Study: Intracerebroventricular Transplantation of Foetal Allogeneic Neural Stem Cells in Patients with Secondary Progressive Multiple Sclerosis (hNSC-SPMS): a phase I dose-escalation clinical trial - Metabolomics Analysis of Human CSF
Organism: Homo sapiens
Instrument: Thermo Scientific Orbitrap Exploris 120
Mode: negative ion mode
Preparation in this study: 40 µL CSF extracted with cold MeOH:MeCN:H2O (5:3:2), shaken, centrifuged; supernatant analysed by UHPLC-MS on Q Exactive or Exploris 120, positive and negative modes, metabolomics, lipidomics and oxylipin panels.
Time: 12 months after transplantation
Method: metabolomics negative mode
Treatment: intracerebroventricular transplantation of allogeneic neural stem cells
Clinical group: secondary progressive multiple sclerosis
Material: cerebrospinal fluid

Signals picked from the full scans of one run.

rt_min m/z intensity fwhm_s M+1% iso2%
0.02 116.9725 1.2e5 1 - -
0.06 116.9725 1.2e5 3 - -
0.11 116.9725 1.2e5 1 - -
0.11 86.0248 9.8e4 12 - -
0.11 93.0207 8.2e4 6 - -
0.14 115.0401 1.0e5 6 - -
0.18 93.0207 8.9e4 3 - -
0.20 121.0295 6.2e4 2 - -
0.24 86.0248 1.0e5 11 - -
0.24 116.9725 1.3e5 5 - -
0.24 93.0207 8.9e4 3 - -
0.26 93.0207 9.4e4 2 - -
0.29 114.9341 9.9e4 14 - -
0.31 93.0207 9.3e4 3 - -
0.31 75.0088 2.5e5 25 - -
0.32 121.0296 6.4e4 12 - -
0.33 155.0018 1.4e5 18 - -
0.33 93.0207 9.9e4 2 - -
0.36 93.0207 9.5e4 4 - -
0.39 115.0401 1.0e5 16 - -
0.43 93.0207 1.1e5 4 - -
0.44 86.0248 9.6e4 3 - -
0.46 116.9725 1.3e5 14 - -
0.48 114.9341 9.5e4 13 - -
0.49 93.0207 1.1e5 2 - -
0.50 116.9725 1.3e5 4 - -
0.50 155.0018 1.2e5 8 - -
0.50 115.0401 9.4e4 2 - -
0.52 115.0401 9.6e4 2 - -
0.54 325.0654 2.0e5 3 12 -
0.55 115.0401 1.1e5 5 - -
0.55 200.9497 2.7e5 1 - -
0.55 216.8538 2.3e5 2 - -
0.55 98.9559 1.6e5 1 - -
0.56 244.9395 5.3e5 1 - -
0.56 403.0087 2.8e5 2 16 -
0.56 156.9599 1.3e5 1 - -
0.56 432.1262 6.6e4 5 - -
0.56 521.6428 6.4e4 3 - -
0.56 245.9395 6.3e4 1 - -
0.56 302.0518 1.7e5 5 - -
0.56 358.5368 7.2e4 5 - -
0.56 68.0142 1.8e5 9 - -
0.56 118.9421 1.4e5 2 - -
0.56 215.5593 1.1e5 4 24 -
0.56 140.9650 9.4e4 3 - -
0.56 129.0558 9.3e4 11 - -
0.56 97.0408 9.1e4 21 - -
0.56 291.9447 8.9e4 2 - -
0.56 329.9405 8.7e4 2 - -
0.56 272.9345 8.2e4 2 - -
0.56 87.0452 7.9e4 25 - -
0.57 307.9585 1.4e6 3 9 4
0.57 184.9548 1.0e6 2 5 3
0.57 290.9450 6.9e5 2 - -
0.57 461.1461 1.3e5 4 43 -
0.57 86.0248 1.0e5 8 - -
0.57 178.9507 9.2e4 2 - -
0.57 238.8959 8.1e4 2 - -
0.57 109.0408 6.5e4 27 - -
0.57 353.8990 1.1e5 2 - -
0.57 259.8394 9.8e4 2 - -
0.57 256.9395 6.1e4 2 - -
0.58 196.8853 5.6e5 2 - -
0.58 213.0017 2.6e5 2 - -
0.58 345.9046 1.8e5 2 - -
0.58 326.9342 1.5e5 2 - -
0.58 185.9549 1.5e5 2 - -
0.58 328.9426 1.4e5 2 - -
0.58 439.9639 1.2e5 2 - -
0.58 274.9722 1.0e5 3 - -
0.58 171.1027 9.4e4 23 - -
0.58 197.8853 6.8e4 2 - -
0.58 124.0404 6.5e4 9 - -
0.58 178.9632 6.5e4 2 - -
0.58 240.8958 6.4e4 2 - -
0.58 246.9394 1.1e6 2 6 38
0.58 288.9875 9.4e5 3 8 -
0.58 401.0508 5.5e5 3 13 -
0.58 202.9496 5.4e5 3 - -
0.58 203.9474 3.2e5 3 - -
0.58 310.9692 3.1e5 2 - -
0.58 292.9449 2.5e5 2 9 49
0.58 204.9451 2.5e5 2 - -
0.58 346.9022 2.1e5 2 - -
0.58 273.0103 2.0e5 3 - -
0.58 438.9665 2.0e5 2 - -
0.58 293.9429 1.9e5 3 - -
0.58 247.9372 1.9e5 2 - -
0.58 254.9493 1.8e5 2 - -
0.58 168.9993 1.2e5 4 - -
0.58 440.9616 1.1e5 2 - -
0.58 310.9534 9.6e4 3 - -
0.58 405.0286 7.8e4 2 - -
0.58 425.0031 7.2e4 2 - -
0.58 116.9492 6.9e4 2 - -
0.58 536.9339 6.6e4 2 - -
0.58 292.8956 6.6e4 2 - -
0.58 464.8563 6.1e4 2 - -
0.59 344.9068 4.4e5 2 - -
0.59 87.0087 4.0e5 1 - -
0.59 196.9232 1.9e5 3 - -
0.59 406.9923 1.8e5 2 - -
0.59 442.8743 1.4e5 2 - -
0.59 366.8885 1.1e5 2 - -
0.59 121.0296 8.8e4 8 - -
0.59 248.9786 1.8e5 3 - -
0.59 176.9812 7.1e4 1 - -
0.59 178.9430 6.5e4 1 - -
0.59 420.9939 6.4e4 2 - -
0.60 283.9140 6.3e5 4 - -
0.60 98.9559 6.1e5 4 - -
0.60 254.9816 4.4e5 4 - -
0.60 135.8948 4.4e5 2 - -
0.60 264.9434 2.5e5 2 - -
0.60 132.9002 2.1e5 2 - -
0.60 189.8543 1.5e5 1 - -
0.60 192.9584 1.5e5 1 - -
0.60 293.0450 1.3e5 6 - -
0.60 180.9005 1.2e5 3 - -
0.60 97.9595 1.1e5 4 - -
0.60 330.8419 1.1e5 2 - -
0.60 252.0184 9.0e4 3 - -
0.60 250.9755 6.5e4 1 - -
0.60 285.0729 1.3e6 5 13 -
0.60 136.8917 1.3e6 3 - -
0.60 237.0075 9.7e5 3 9 -
0.60 435.0451 9.1e5 4 11 -
0.60 216.9094 6.2e5 4 - -
0.60 161.0456 5.9e5 5 - -
0.60 133.0143 3.5e5 2 - -
0.60 481.6595 3.5e5 5 16 -
0.60 188.8564 3.5e5 2 - -
0.60 174.0409 3.2e5 3 - -
0.60 260.0776 3.1e5 2 - -
0.60 599.1943 2.3e5 5 - -
0.60 210.0286 2.0e5 3 - -
0.60 130.9986 2.0e5 3 - -
0.60 154.9986 1.7e5 3 - -
0.60 137.8919 1.6e5 2 - -
0.60 268.8511 1.5e5 1 - -
0.60 217.0162 1.3e5 2 - -
0.60 242.0671 1.3e5 2 - -
0.60 158.9391 1.2e5 2 - -
0.60 294.9933 1.1e5 4 - -
0.60 116.9725 1.0e5 2 - -
0.60 261.0728 9.9e4 3 - -
0.60 336.8590 8.7e4 3 - -
0.60 266.9404 8.4e4 2 - -
0.60 270.8481 7.4e4 1 - -
0.60 236.0234 6.9e4 3 - -
0.60 87.0087 1.0e6 1 - -
0.60 154.9188 6.2e5 2 - -
0.60 206.8604 4.2e5 2 - -
0.60 289.0678 2.2e5 5 - -
0.60 156.9159 2.2e5 2 - -
0.60 145.0143 2.2e5 2 - -
0.60 78.9591 1.3e5 3 - -
0.60 188.0564 1.3e5 3 - -
0.60 271.0572 1.2e5 2 - -
0.60 168.9142 1.2e5 2 - -
0.60 170.8837 1.2e5 3 - -
0.60 209.0127 9.9e4 4 - -
0.60 153.8686 9.7e4 3 - -
0.60 207.0145 8.1e4 2 - -
0.60 154.9062 8.1e4 2 - -
0.60 228.8424 7.9e4 3 - -
0.60 187.0249 6.3e4 2 - -
0.61 164.8378 9.6e5 2 - -
0.61 171.0064 7.2e5 1 - -
0.61 202.0722 7.0e5 3 - -
0.61 205.0353 6.3e5 3 - -
0.61 178.9051 4.0e5 4 - -
0.61 209.0302 3.6e5 3 - -
0.61 179.0560 3.3e5 3 - -
0.61 146.0459 2.2e5 3 - -
0.61 189.0041 2.1e5 3 - -
0.61 197.8078 1.9e5 2 - -
0.61 98.9643 1.9e5 2 - -
0.61 290.0881 1.8e5 3 - -
0.61 199.8051 1.6e5 2 - -
0.61 211.0014 1.5e5 4 - -
0.61 302.0994 1.5e5 3 - -
0.61 299.0935 1.3e5 2 - -
0.61 208.9858 1.2e5 3 - -
0.61 303.9433 1.1e5 3 - -
0.61 155.8657 9.9e4 1 - -
0.61 220.9157 9.3e4 3 - -
0.61 103.0037 9.0e4 3 - -
0.61 376.0899 7.5e4 3 - -
0.61 159.0300 7.5e4 4 - -
0.61 289.1154 7.4e4 3 - -
0.61 177.0405 7.0e4 4 - -
0.61 525.1755 6.7e4 5 - -
0.61 85.0294 5.4e5 3 - -
0.61 309.1020 3.3e5 3 - -
0.61 259.0224 2.5e5 3 - -
0.61 208.8574 2.2e5 3 - -
0.61 117.0194 2.1e5 5 - -
0.61 285.9110 1.9e5 4 - -
0.61 574.1088 1.8e5 3 - -
0.61 179.9030 1.7e5 4 - -
0.61 482.1611 1.7e5 5 - -
0.61 543.1591 1.1e5 2 67 -
0.61 189.4946 9.7e4 4 - -
0.61 367.2435 8.7e4 3 - -
0.61 657.9999 7.0e4 1 - -
0.61 233.0473 6.4e4 2 - -
0.62 497.0927 7.4e5 5 - -
0.62 499.0895 4.1e5 4 - -
0.62 286.9088 3.1e5 4 - -
0.62 132.9368 3.1e5 2 - -
0.62 558.1676 3.0e5 3 37 -
0.62 128.0354 2.4e5 2 - -
0.62 93.0207 1.8e5 9 - -
0.62 189.0404 1.7e5 1 - -
0.62 264.9055 1.6e5 4 - -
0.62 396.1148 1.5e5 3 - -
0.62 180.9024 1.5e5 3 - -
0.62 326.0648 1.1e5 3 - -
0.62 356.9826 9.0e4 2 - -
0.62 236.0677 8.0e4 2 - -
0.62 284.9123 9.1e5 4 - -
0.62 96.9698 4.5e5 4 - -
0.62 154.9188 4.0e5 1 - -
0.62 226.9964 2.7e5 3 - -
0.62 572.1117 2.6e5 3 - -
0.62 248.0235 2.5e5 3 - -
0.62 98.9668 1.9e5 4 - -
0.62 838.6718 1.6e5 2 - -
0.62 330.4813 1.3e5 2 - -
0.62 130.0227 9.5e4 3 - -
0.62 839.0054 9.0e4 2 - -
0.62 266.9019 8.6e4 3 - -
0.62 783.0058 8.2e4 3 - -
0.62 349.0551 7.6e4 2 - -
0.62 892.0084 7.5e4 2 - -
0.62 425.0805 7.3e4 3 - -
0.62 160.0616 7.1e4 1 - -
0.63 274.1045 1.4e6 3 12 -
0.63 573.1086 3.7e5 4 - -
0.63 148.8639 3.2e5 2 - -
0.63 88.9880 2.9e5 3 - -
0.63 423.0739 2.1e5 3 - -
0.63 231.0987 2.0e5 3 - -
0.63 783.6687 1.6e5 2 - -
0.63 355.0882 1.6e5 3 - -
0.63 697.3302 1.3e5 2 - -
0.63 245.1143 1.2e5 2 - -
0.63 517.9895 1.2e5 2 - -
0.63 204.0336 1.2e5 4 - -
0.63 304.9411 1.1e5 4 - -
0.63 113.0130 1.0e5 3 - -
0.63 126.9049 9.6e4 2 - -
0.63 872.0098 9.1e4 2 - -
0.63 642.3293 8.4e4 1 - -
0.63 340.9176 7.5e4 3 - -
0.63 267.0722 4.5e5 3 - -
0.63 645.1304 2.9e5 4 - -
0.63 333.0594 2.8e5 3 - -
0.63 241.0119 2.6e5 2 - -
0.63 498.0930 2.5e5 4 - -
0.63 500.0896 1.9e5 3 - -
0.63 225.0616 1.9e5 3 - -
0.63 195.8109 1.5e5 3 - -
0.63 801.3384 1.3e5 2 - -
0.63 307.1148 1.3e5 3 - -
0.63 499.6564 1.3e5 2 - -
0.63 501.0867 1.1e5 2 - -
0.63 552.6596 1.1e5 1 - -
0.63 872.6754 9.9e4 2 - -
0.63 275.1250 9.7e4 2 - -
0.63 301.9828 6.2e4 2 - -
0.64 171.0064 1.1e6 2 - -
0.64 147.0299 7.9e5 3 - -
0.64 75.0088 7.8e5 3 - -
0.64 193.0352 2.8e5 3 - -
0.64 836.0087 2.3e5 2 72 -
0.64 647.1277 2.1e5 3 52 -
0.64 259.0130 2.0e5 3 - -
0.64 170.8322 2.0e5 2 - -
0.64 296.0381 2.0e5 2 - -
0.64 784.3362 1.6e5 2 - -
0.64 99.0088 1.5e5 3 - -
0.64 838.5048 1.5e5 2 - -
0.64 344.0754 1.4e5 3 - -
0.64 82.9719 1.3e5 3 - -
0.64 873.3415 1.0e5 2 - -
0.64 425.0710 9.5e4 3 - -
0.64 464.9862 8.6e4 2 - -
0.64 118.9986 8.3e4 2 - -
0.64 261.0285 8.1e4 2 - -
0.64 721.1465 7.6e4 2 - -
0.64 355.9844 7.5e4 2 - -
0.64 802.0042 6.8e4 2 - -
0.64 105.0194 1.1e6 2 - -
0.64 70.9461 4.9e5 3 - -
0.64 142.9729 4.3e5 3 - -
0.64 195.9761 3.9e5 1 - -
0.64 140.9759 3.7e5 3 - -
0.64 149.0456 3.5e5 3 - -
0.64 72.9431 2.8e5 2 - -
0.64 193.9789 2.6e5 3 - -
0.64 837.3397 2.5e5 1 - -
0.64 365.2463 2.4e5 4 - -
0.64 137.0342 2.3e5 2 - -
0.64 87.9726 2.3e5 3 - -
0.64 80.9749 2.2e5 4 - -
0.64 695.3322 2.1e5 1 - -
0.64 693.3357 1.8e5 2 - -
0.64 197.9732 1.8e5 3 - -
0.64 89.9697 1.6e5 3 - -
0.64 462.9890 1.5e5 1 - -
0.64 785.0038 1.5e5 1 - -
0.64 303.9796 1.5e5 1 - -
0.64 230.0670 1.5e5 4 - -
0.64 123.9493 1.4e5 3 - -
0.64 254.0782 1.4e5 2 - -
0.64 125.9464 1.4e5 3 - -
0.64 642.9946 1.4e5 2 - -
0.64 288.7784 1.3e5 3 - -
0.64 874.0071 1.2e5 2 - -
0.64 132.0303 1.1e5 3 - -
0.64 632.2044 1.1e5 3 - -
0.64 180.8596 1.0e5 2 - -
0.64 835.3426 9.7e4 2 - -
0.64 353.0596 9.7e4 2 - -
0.64 185.0127 9.6e4 2 - -
0.64 228.9934 8.1e4 2 - -
0.64 146.0347 7.4e4 9 - -
0.64 720.1493 7.3e4 2 - -
0.64 327.4856 7.1e4 2 - -
0.64 575.1062 6.7e4 3 - -
0.64 697.9950 6.6e4 2 - -
0.65 170.8294 3.0e5 3 - -
0.65 646.1311 1.8e5 4 - -
0.65 337.0778 1.1e5 2 - -
0.65 184.9443 7.1e5 1 - -
0.65 154.9337 6.9e5 1 - -
0.65 571.1117 5.1e5 5 - -
0.65 262.7840 8.8e5 1 - -
0.65 182.9472 8.7e5 1 - -
0.65 160.8421 1.1e5 2 - -
0.66 508.6236 1.3e6 1 - -
0.66 390.7093 1.1e6 1 - -
0.66 332.7508 9.2e5 1 - -
0.66 284.7750 1.3e6 1 - -
0.66 518.6064 8.2e5 1 - -
0.66 192.9885 5.4e5 1 - -
0.66 156.8778 4.6e5 1 - -
0.66 108.9020 4.6e5 1 - -
0.66 704.4901 3.9e5 2 - -
0.67 260.9791 8.0e5 1 - -
0.67 262.9762 5.2e5 2 - -
0.67 125.0012 3.5e5 1 - -
0.67 205.0175 6.9e5 1 - -
0.67 124.9914 6.1e5 1 - -
0.67 257.0756 5.3e5 1 - -
0.67 176.0096 5.0e5 1 - -
0.68 213.0171 1.3e6 1 - -
0.68 666.9491 1.2e6 1 - -
0.68 432.9662 1.0e6 1 - -
0.68 267.0722 1.0e6 1 - -
0.68 403.0211 1.0e6 1 - -
0.68 128.0353 9.9e5 1 - -
0.68 80.9169 8.1e5 10 - -
0.68 219.0455 7.2e5 1 - -
0.68 485.0242 5.6e5 1 - -
0.68 358.9948 1.3e6 1 - -
0.68 177.0404 1.3e6 1 - -
0.68 701.0230 1.2e6 1 - -
0.68 309.0681 1.1e6 1 - -
0.68 440.9979 1.1e6 1 - -
0.68 143.0212 9.5e5 1 - -
0.68 391.0711 9.3e5 1 - -
0.68 403.0833 8.7e5 1 - -
0.68 276.9917 8.5e5 2 - -
0.68 213.0493 8.3e5 2 - -
0.68 200.0541 8.1e5 1 - -
0.68 473.0742 7.8e5 1 - -
0.68 267.0463 7.2e5 1 - -
0.68 187.0379 5.8e5 1 - -
0.68 567.0061 4.8e5 1 - -
0.68 783.0257 4.7e5 1 - -
0.68 637.0808 3.8e5 1 - -
0.68 307.0647 3.6e5 1 - -
0.68 170.0435 3.5e5 1 - -
0.68 649.0093 3.4e5 1 - -
0.68 687.0069 3.4e5 1 - -
0.68 160.0616 3.4e5 1 - -
0.68 796.9582 3.1e5 1 - -
0.68 388.9844 2.2e5 8 - -
0.69 130.0622 1.4e6 1 - -
0.69 325.1253 1.3e6 1 - -
0.69 738.9998 1.2e6 8 - -
0.69 118.0510 1.1e6 2 - -
0.69 523.0011 7.1e5 1 - -
0.69 294.0684 7.1e5 1 - -
0.69 555.0773 6.6e5 1 - -
0.69 298.1143 5.5e5 1 - -
